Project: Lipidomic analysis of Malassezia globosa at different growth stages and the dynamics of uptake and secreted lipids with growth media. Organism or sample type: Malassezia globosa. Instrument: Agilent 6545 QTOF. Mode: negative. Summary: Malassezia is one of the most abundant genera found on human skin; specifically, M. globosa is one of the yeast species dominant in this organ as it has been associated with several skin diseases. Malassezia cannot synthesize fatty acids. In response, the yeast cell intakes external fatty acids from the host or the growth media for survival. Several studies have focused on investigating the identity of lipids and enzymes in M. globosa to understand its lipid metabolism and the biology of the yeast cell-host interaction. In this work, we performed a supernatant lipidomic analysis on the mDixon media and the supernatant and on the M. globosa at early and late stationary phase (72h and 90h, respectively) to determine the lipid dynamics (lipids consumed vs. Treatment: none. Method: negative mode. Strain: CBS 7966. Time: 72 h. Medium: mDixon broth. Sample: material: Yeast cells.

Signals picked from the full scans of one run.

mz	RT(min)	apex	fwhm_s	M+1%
116.026	3.11	1.2e3	7	-
132.880	3.11	8.3e2	10	-
218.032	3.12	8.9e2	3	-
182.988	3.15	1.3e3	2	-
163.908	3.15	8.3e2	4	-
173.830	3.20	9.6e2	3	-
146.965	3.24	1.0e3	7	-
132.013	3.25	1.8e3	7	-
105.017	3.30	8.6e2	6	-
130.996	3.37	1.1e3	2	-
129.021	3.38	8.8e2	3	-
175.022	3.38	1.1e3	4	-
247.025	3.38	9.2e2	4	-
116.025	3.40	1.4e3	3	-
219.029	3.41	9.2e2	7	-
138.860	3.42	9.1e2	7	-
182.988	3.44	1.2e3	1	-
174.007	3.45	8.8e2	14	-
113.004	3.47	1.1e3	3	-
163.908	3.48	8.2e2	6	-
176.020	3.50	1.2e3	6	-
339.201	3.51	1.8e3	11	-
109.041	3.51	1.3e3	4	-
155.874	3.52	1.4e3	3	-
221.023	3.52	1.0e3	1	-
130.000	3.52	9.1e2	6	-
104.997	3.53	1.1e3	5	-
264.967	3.53	8.4e2	3	-
221.800	3.56	1.3e3	3	-
113.002	3.61	1.0e3	9	-
247.022	3.61	9.4e2	3	-
220.028	3.62	1.5e3	8	-
175.022	3.63	1.3e3	3	-
176.825	3.66	8.4e2	3	-
130.996	3.68	1.3e3	2	-
130.000	3.68	8.6e2	5	-
246.026	3.68	1.5e3	3	-
219.030	3.68	1.1e3	8	-
248.025	3.69	1.1e3	3	-
157.015	3.70	1.9e3	3	-
284.269	3.71	1.3e3	4	-
177.016	3.72	1.3e3	10	-
312.256	3.74	1.2e3	4	-
179.013	3.74	8.5e2	3	-
105.017	3.75	1.3e3	1	-
157.871	3.76	1.3e3	3	-
221.024	3.77	1.3e3	3	-
187.003	3.77	8.3e2	7	-
104.997	3.81	1.2e3	1	-
220.028	3.83	9.6e2	3	-
249.020	3.87	1.2e3	3	-
127.897	3.92	1.0e3	3	-
177.017	3.93	1.3e3	4	-
130.000	3.94	1.3e3	4	-
232.013	3.94	8.8e2	7	-
107.025	3.95	1.4e3	3	-
109.041	3.97	1.5e3	2	-
119.025	3.97	1.1e3	5	-
112.006	3.97	8.4e2	4	-
106.042	3.98	8.3e2	7	-
182.989	4.04	1.2e3	7	-
147.008	4.04	1.0e3	2	-
174.025	4.07	1.2e3	1	-
247.023	4.07	1.4e3	3	-
104.997	4.07	9.4e2	4	-
161.004	4.08	1.0e3	3	-
293.180	4.08	9.3e2	5	-
206.014	4.08	8.5e2	10	-
955.972	4.09	1.8e3	36	-
957.968	4.10	8.3e2	11	-
130.997	4.11	1.5e3	13	-
203.036	4.14	8.4e2	2	-
246.026	4.18	1.2e3	1	-
116.026	4.18	1.2e3	5	-
130.042	4.18	9.8e2	3	-
1036.995	4.22	8.7e2	5	-
176.020	4.22	1.1e3	2	-
221.801	4.23	1.0e3	4	-
297.245	4.25	8.9e2	5	-
173.830	4.25	8.4e2	5	-
186.007	4.28	1.1e3	3	-
221.024	4.29	1.4e3	2	-
156.013	4.31	9.3e2	6	-
247.023	4.31	8.8e2	6	-
149.005	4.32	8.4e2	3	-
134.036	4.34	8.9e2	5	-
134.876	4.34	8.8e2	12	-
246.027	4.34	9.8e2	21	-
233.009	4.35	1.1e3	8	-
109.041	4.37	1.4e3	3	-
187.003	4.39	1.1e3	8	-
115.920	4.42	8.7e2	4	-
174.007	4.44	1.2e3	5	-
121.041	4.44	9.4e2	7	-
297.245	4.45	1.1e3	2	-
186.007	4.46	9.6e2	9	-
177.017	4.47	1.5e3	1	-
218.032	4.47	1.3e3	6	-
223.798	4.48	1.3e3	5	-
175.004	4.48	1.0e3	8	-
160.008	4.48	9.2e2	3	-
179.015	4.48	8.7e2	3	-
161.004	4.50	1.1e3	3	-
166.908	4.51	8.6e2	4	-
146.965	4.51	9.1e2	4	-
293.180	4.52	8.7e2	3	-
193.013	4.53	8.3e2	2	-
174.025	4.54	8.8e2	9	-
127.897	4.54	8.5e2	6	-
130.997	4.56	1.6e3	5	-
219.029	4.56	1.1e3	4	-
119.025	4.63	9.5e2	5	-
148.007	4.64	8.5e2	3	-
138.860	4.64	8.8e2	6	-
191.016	4.66	9.2e2	3	-
146.909	4.68	1.1e3	2	-
160.008	4.68	1.0e3	4	-
174.025	4.69	9.8e2	6	-
230.014	4.71	9.6e2	2	-
132.923	4.71	8.3e2	3	-
177.016	4.72	1.3e3	4	-
114.936	4.72	1.2e3	7	-
186.007	4.73	1.3e3	2	-
983.992	4.74	1.1e3	7	-
179.014	4.74	8.3e2	7	-
113.003	4.78	9.1e2	7	-
119.025	4.78	1.4e3	3	-
146.965	4.78	8.5e2	10	-
248.024	4.80	1.3e3	6	-
293.179	4.83	1.2e3	4	-
147.009	4.83	1.0e3	1	-
132.020	4.83	8.9e2	7	-
178.017	4.84	8.8e2	3	-
231.011	4.85	8.7e2	2	-
206.015	4.86	8.4e2	13	-
160.008	4.86	9.3e2	9	-
127.897	4.88	8.7e2	3	-
105.017	4.90	1.2e3	2	-
107.025	4.91	1.2e3	11	-
218.032	4.92	1.3e3	2	-
104.998	4.92	8.3e2	6	-
171.831	4.93	1.6e3	6	-
175.003	4.93	1.3e3	8	-
138.860	4.95	8.8e2	7	-
129.021	4.98	1.2e3	3	-
187.003	5.00	1.2e3	4	-
293.179	5.00	1.1e3	3	-
116.025	5.01	1.3e3	2	-
247.024	5.01	1.3e3	15	-
109.041	5.03	1.4e3	6	-
232.012	5.03	9.6e2	3	-
1055.864	5.05	9.0e2	4	-
147.009	5.06	9.9e2	3	-
246.026	5.07	1.3e3	4	-
160.009	5.09	1.1e3	7	-
225.796	5.10	9.6e2	6	-
127.897	5.10	9.5e2	7	-
191.016	5.11	8.9e2	10	-
235.023	5.12	1.1e3	1	-
969.008	5.13	9.9e2	2	-
219.029	5.16	1.5e3	4	-
176.019	5.16	1.0e3	4	-
161.004	5.21	1.1e3	2	-
141.022	5.21	9.1e2	3	-
113.002	5.22	1.1e3	5	-
132.923	5.24	8.5e2	3	-
113.003	5.27	1.1e3	4	-
112.007	5.28	1.0e3	9	-
130.996	5.29	1.9e3	3	-
206.015	5.29	9.5e2	6	-
179.014	5.29	8.5e2	2	-
147.009	5.29	1.1e3	1	-
171.832	5.30	1.3e3	5	-
339.328	5.30	9.7e2	6	-
301.218	5.30	1.8e3	5	-
249.021	5.30	1.5e3	4	-
220.027	5.31	1.2e3	7	-
174.828	5.33	1.7e3	16	-
201.023	5.34	1.7e3	5	-
105.018	5.34	1.5e3	2	-
175.004	5.35	1.6e3	6	-
146.966	5.35	8.8e2	5	-
1053.869	5.35	8.7e2	11	-
135.004	5.35	8.9e2	2	-
232.012	5.36	1.0e3	5	-
245.029	5.36	1.0e3	3	-
107.025	5.37	1.5e3	3	-
115.921	5.40	8.7e2	4	-
104.021	5.40	1.1e3	2	-
176.019	5.41	1.3e3	4	-
106.041	5.42	9.6e2	3	-
156.014	5.46	1.0e3	3	-
218.032	5.51	1.4e3	2	-
277.218	5.52	1.7e3	3	-
201.022	5.52	1.6e3	3	-
231.012	5.52	8.7e2	6	-
223.798	5.54	1.3e3	6	-
175.004	5.56	1.8e3	4	-
155.874	5.56	1.3e3	4	-
132.021	5.56	8.8e2	5	-
